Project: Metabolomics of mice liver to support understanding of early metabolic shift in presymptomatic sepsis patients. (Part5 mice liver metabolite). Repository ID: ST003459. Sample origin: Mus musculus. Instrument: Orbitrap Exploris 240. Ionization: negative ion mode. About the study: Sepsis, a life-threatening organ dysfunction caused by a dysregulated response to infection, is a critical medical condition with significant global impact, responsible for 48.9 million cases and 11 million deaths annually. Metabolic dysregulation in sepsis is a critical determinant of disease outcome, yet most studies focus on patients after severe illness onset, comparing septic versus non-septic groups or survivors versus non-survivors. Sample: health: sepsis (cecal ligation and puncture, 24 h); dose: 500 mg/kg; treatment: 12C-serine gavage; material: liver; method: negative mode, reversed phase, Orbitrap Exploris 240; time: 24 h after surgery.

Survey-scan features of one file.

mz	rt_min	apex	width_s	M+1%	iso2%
100.934	7.07	3.5e5	12	-	-
374.212	7.08	8.5e5	5	16	5
488.205	7.08	3.5e5	5	26	-
609.235	7.10	1.3e6	3	33	8
645.212	7.10	9.3e5	3	30	34
723.228	7.10	7.2e5	3	37	-
672.231	7.10	6.4e5	3	26	-
655.241	7.10	4.6e5	3	28	7
227.093	7.11	3.3e5	3	-	-
261.134	7.11	3.2e5	3	-	-
656.295	7.12	1.5e6	3	32	9
399.160	7.12	1.1e6	3	20	-
578.279	7.12	1.1e6	3	28	34
605.298	7.12	8.6e5	3	29	-
542.302	7.12	8.4e5	3	28	-
588.308	7.12	8.4e5	3	27	-
601.285	7.12	5.1e5	3	33	-
372.214	7.16	4.2e5	3	-	-
356.255	7.17	3.0e6	3	22	3
470.249	7.17	1.2e6	3	21	-
392.232	7.17	3.8e5	3	23	32
419.251	7.17	3.2e5	3	-	-
146.939	7.18	1.1e6	29	-	-
239.093	7.18	5.0e5	3	13	-
552.214	7.18	3.7e5	3	31	-
298.943	7.24	3.3e6	3	4	5
138.020	7.24	9.6e5	3	6	-
211.098	7.24	3.5e5	4	8	-
100.934	7.27	7.1e5	7	-	-
309.963	7.27	6.2e5	3	13	8
187.098	7.28	4.6e6	3	10	-
223.028	7.30	9.0e5	3	-	-
241.039	7.30	3.3e5	3	-	-
339.956	7.30	3.0e5	3	20	-
171.103	7.33	1.0e6	3	9	-
503.251	7.33	4.2e5	3	29	-
344.219	7.38	1.2e6	3	18	3
412.207	7.38	8.6e5	3	21	-
298.214	7.38	7.8e5	3	16	-
361.209	7.38	6.3e5	3	14	-
253.192	7.38	5.0e5	3	17	-
465.181	7.38	4.9e5	3	22	-
334.190	7.38	4.6e5	3	15	31
236.096	7.40	3.1e5	3	11	-
223.028	7.41	8.7e5	3	-	-
625.430	7.41	3.6e5	3	38	-
287.198	7.42	3.8e5	3	14	-
309.101	7.43	4.3e5	3	12	-
531.286	7.43	4.0e5	3	32	-
100.934	7.44	7.3e5	8	-	-
299.026	7.46	1.5e6	4	-	-
300.026	7.46	3.3e5	4	-	-
201.113	7.51	4.4e5	3	11	-
228.161	7.56	3.5e5	3	-	-
100.934	7.60	1.1e6	8	-	-
309.101	7.62	4.1e5	3	11	-
68.996	7.64	1.5e6	4	-	-
145.931	7.67	1.0e6	11	-	-
299.198	7.67	4.3e5	3	19	-
100.934	7.69	1.2e6	10	-	-
215.129	7.69	5.5e5	3	-	-
242.176	7.73	2.9e6	3	15	-
297.047	7.74	1.0e6	3	-	-
413.975	7.74	8.9e5	3	27	14
68.996	7.75	1.7e6	11	-	-
326.903	7.79	3.9e5	81	-	-
383.982	7.83	7.3e6	3	24	11
373.953	7.83	2.8e6	3	21	39
396.960	7.83	6.4e5	3	23	-
381.987	7.83	4.2e5	3	-	-
68.996	7.89	1.5e6	5	-	-
488.238	7.92	3.8e5	3	23	-
100.934	7.93	1.5e6	8	-	-
144.923	7.93	5.1e5	45	-	-
293.176	7.97	7.0e5	3	22	-
127.870	7.98	5.0e5	16	-	-
394.890	8.00	4.5e5	81	-	-
207.139	8.02	8.6e5	3	17	-
68.996	8.04	1.5e6	12	-	-
429.988	8.05	3.7e5	3	21	-
100.934	8.10	1.6e6	13	-	-
390.044	8.11	3.6e5	3	20	-
68.996	8.16	1.4e6	6	-	-
326.830	8.18	3.4e5	66	-	-
472.834	8.19	4.9e5	81	-	-
194.082	8.23	3.1e5	3	-	-
100.934	8.26	1.2e6	6	-	-
458.001	8.28	3.5e6	3	29	16
447.972	8.28	1.3e6	3	28	47
100.934	8.29	1.0e6	6	-	-
68.996	8.31	1.4e6	10	-	-
68.996	8.42	1.3e6	4	-	-
235.926	8.44	2.2e6	59	-	-
177.957	8.44	7.4e5	58	-	-
239.067	8.49	3.5e5	4	-	-
227.894	8.50	6.4e5	56	-	-
213.915	8.50	3.8e5	57	-	-
238.875	8.50	3.1e5	54	-	-
265.148	8.51	3.9e6	3	13	5
217.866	8.51	8.1e5	56	-	-
